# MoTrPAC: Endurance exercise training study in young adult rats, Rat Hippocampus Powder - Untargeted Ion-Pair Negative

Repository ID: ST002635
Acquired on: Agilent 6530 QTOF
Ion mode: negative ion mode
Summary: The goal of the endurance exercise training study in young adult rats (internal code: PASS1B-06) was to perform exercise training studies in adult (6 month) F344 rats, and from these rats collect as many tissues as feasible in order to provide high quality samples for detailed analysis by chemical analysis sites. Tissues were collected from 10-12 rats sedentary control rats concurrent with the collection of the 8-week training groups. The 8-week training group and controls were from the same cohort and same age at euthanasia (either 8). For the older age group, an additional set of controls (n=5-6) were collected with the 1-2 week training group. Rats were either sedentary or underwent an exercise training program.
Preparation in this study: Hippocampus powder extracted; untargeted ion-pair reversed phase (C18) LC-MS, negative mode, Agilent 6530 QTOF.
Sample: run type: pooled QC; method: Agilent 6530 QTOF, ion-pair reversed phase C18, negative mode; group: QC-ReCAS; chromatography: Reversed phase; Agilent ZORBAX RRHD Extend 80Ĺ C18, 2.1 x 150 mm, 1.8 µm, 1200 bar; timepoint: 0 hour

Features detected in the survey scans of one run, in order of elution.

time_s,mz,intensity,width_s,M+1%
10,957.968,8.0e2,11,-
12,600.952,8.7e2,51,-
12,674.946,5.9e2,10,-
13,622.968,8.5e2,26,-
16,732.936,6.1e2,7,-
16,680.947,5.9e2,8,-
19,310.202,8.8e2,6,-
20,374.992,6.1e2,15,-
21,740.935,6.0e2,11,-
21,536.916,5.8e2,26,-
22,562.981,9.4e2,14,-
22,576.943,6.8e2,17,-
22,642.947,6.1e2,10,-
22,416.980,5.9e2,13,-
23,682.960,6.8e2,16,-
23,856.921,5.8e2,11,-
24,540.970,8.7e2,21,-
24,776.899,7.7e2,17,-
24,694.910,7.6e2,20,-
24,818.896,6.2e2,10,-
27,656.957,8.1e2,12,-
27,872.900,5.9e2,6,-
27,612.907,5.6e2,13,-
28,558.965,6.7e2,6,-
28,676.924,5.7e2,10,-
29,596.955,9.9e2,6,-
29,692.916,8.9e2,32,-
29,720.970,8.1e2,15,-
29,610.914,6.8e2,11,-
30,936.861,6.9e2,9,-
30,632.951,5.8e2,18,-
31,678.955,6.1e2,12,-
32,722.950,7.5e2,12,-
32,552.884,6.6e2,10,-
33,732.929,6.3e2,13,-
34,690.911,8.1e2,18,-
34,658.939,7.8e2,9,-
34,632.885,7.4e2,26,-
34,798.937,6.0e2,18,-
35,756.947,6.0e2,9,-
36,618.915,7.9e2,14,-
36,374.991,6.2e2,8,-
36,790.880,5.9e2,23,-
37,616.927,1.1e3,21,-
37,664.960,6.0e2,11,-
37,957.964,5.5e2,12,-
38,818.900,5.9e2,13,-
39,562.986,6.8e2,20,-
39,698.954,5.8e2,9,-
40,674.942,9.0e2,37,-
40,576.936,7.9e2,28,-
40,854.919,6.4e2,10,-
41,628.872,6.4e2,13,-
42,622.973,8.6e2,14,-
42,640.956,8.4e2,10,-
42,558.952,6.7e2,18,-
42,217.004,6.4e2,21,-
43,652.919,8.0e2,10,-
43,782.933,5.7e2,12,-
44,710.877,6.5e2,8,-
44,522.967,6.4e2,13,-
45,634.884,7.9e2,25,-
45,614.923,7.5e2,5,-
45,734.924,6.8e2,14,-
49,538.999,1.0e3,5,-
50,780.949,5.7e2,12,-
51,604.973,8.8e2,40,-
51,700.921,8.1e2,13,-
51,676.937,7.1e2,6,-
51,546.986,5.6e2,12,-
52,610.904,1.0e3,9,-
52,818.896,8.4e2,6,-
52,916.899,5.5e2,8,-
53,698.935,8.0e2,12,-
54,756.942,8.4e2,10,-
54,596.953,5.9e2,9,-
55,158.940,1.1e3,6,-
55,652.911,5.9e2,9,-
55,510.937,5.5e2,13,-
56,1037.930,1.7e3,30,-
56,574.953,8.3e2,8,-
56,632.953,6.0e2,15,-
56,714.953,5.5e2,12,-
57,658.940,8.7e2,17,-
57,614.925,6.5e2,7,-
61,726.984,2.4e3,4,-
61,1112.962,2.4e3,4,-
61,1051.947,1.7e3,5,-
63,740.965,2.4e3,10,-
63,1108.508,2.3e3,8,-
63,668.985,1.8e3,8,-
64,1117.488,1.5e3,8,-
65,899.094,2.3e3,7,-
65,1166.483,2.3e3,8,-
65,1029.018,2.1e3,9,-
65,712.904,2.0e3,6,-
65,864.938,1.9e3,14,-
65,637.113,1.9e3,6,-
65,585.980,1.8e3,8,-
65,1107.448,1.5e3,4,-
65,838.941,1.5e3,9,-
65,1161.074,1.4e3,8,-
65,1148.449,1.3e3,6,-
65,903.003,1.2e3,7,-
66,849.040,2.4e3,8,-
66,1140.459,2.3e3,8,84
66,751.064,2.3e3,7,-
66,1050.469,2.2e3,8,72
66,967.966,2.2e3,7,-
66,960.964,2.2e3,7,-
66,669.060,2.1e3,6,-
66,981.095,2.1e3,8,-
66,1099.458,2.1e3,7,121
66,1065.948,2.1e3,8,-
66,1001.481,2.0e3,7,114
66,1058.886,1.9e3,8,-
66,1079.072,1.9e3,7,-
66,1009.471,1.9e3,6,-
66,1067.987,1.8e3,8,-
66,719.117,1.7e3,6,-
66,1044.912,1.7e3,8,-
66,616.924,1.6e3,10,-
66,918.975,1.6e3,8,-
66,336.970,1.4e3,8,-
66,1058.455,1.3e3,5,-
67,997.070,2.3e3,6,-
67,1034.496,2.3e3,7,-
67,993.491,2.2e3,7,-
67,1075.494,2.2e3,8,-
67,571.085,2.0e3,6,-
67,1095.044,2.0e3,6,-
67,1111.020,1.9e3,8,-
67,767.037,1.9e3,6,-
67,947.018,1.8e3,10,-
67,892.883,1.6e3,4,-
67,801.119,1.6e3,5,-
67,434.946,1.5e3,5,-
67,697.062,1.4e3,4,-
67,1063.099,1.3e3,6,-
68,1067.506,2.1e3,8,56
68,1026.507,1.7e3,8,-
68,489.083,1.5e3,5,-
69,518.945,1.8e3,6,-
70,1111.966,2.3e3,7,-
70,1062.014,2.2e3,11,-
70,1054.987,2.1e3,10,-
70,1014.986,2.0e3,9,-
70,1194.982,1.9e3,8,-
70,920.944,1.8e3,10,-
70,1196.953,1.8e3,11,-
70,1088.996,1.6e3,10,-
70,1021.997,1.4e3,5,-
70,238.994,1.4e3,8,-
71,841.039,2.4e3,5,-
71,1128.971,2.2e3,6,-
71,1169.956,2.1e3,7,-
71,1004.963,2.1e3,4,-
71,560.986,2.0e3,10,-
71,783.021,2.0e3,5,-
71,595.034,1.8e3,11,-
71,1029.956,1.5e3,11,-
71,579.063,1.1e3,6,-
74,214.049,2.0e3,9,-
75,778.137,2.4e3,4,-
75,271.004,2.4e3,11,-
75,653.120,2.3e3,4,-
75,667.228,1.9e3,3,-
75,410.127,1.8e3,3,-
75,573.218,1.4e3,5,-
75,316.117,1.3e3,7,-
75,471.151,1.1e3,5,-
75,1000.250,7.1e2,5,-
76,846.194,2.3e3,4,-
76,721.179,2.2e3,5,-
76,971.209,2.0e3,4,-
76,1028.164,1.9e3,3,-
76,521.032,1.8e3,4,-
76,903.149,1.7e3,4,-
76,771.062,1.6e3,4,-
76,646.048,1.5e3,4,-
76,1153.183,1.4e3,3,-
76,896.076,1.3e3,5,-
76,537.001,1.2e3,3,-
76,765.227,1.2e3,5,-
76,779.129,7.9e2,6,79
76,1146.338,5.9e2,5,-
76,716.106,5.6e2,4,-
77,991.174,2.3e3,4,-
77,873.227,2.2e3,4,-
77,964.139,2.2e3,4,-
77,714.107,1.9e3,5,-
77,911.134,1.6e3,4,-
77,998.242,1.4e3,4,-
77,1020.322,9.1e2,5,-
77,753.076,8.1e2,4,-
77,1155.359,7.4e2,4,-
77,831.190,6.0e2,4,-
78,1012.237,2.3e3,5,-
78,1005.164,2.3e3,4,-
78,793.190,1.7e3,5,44
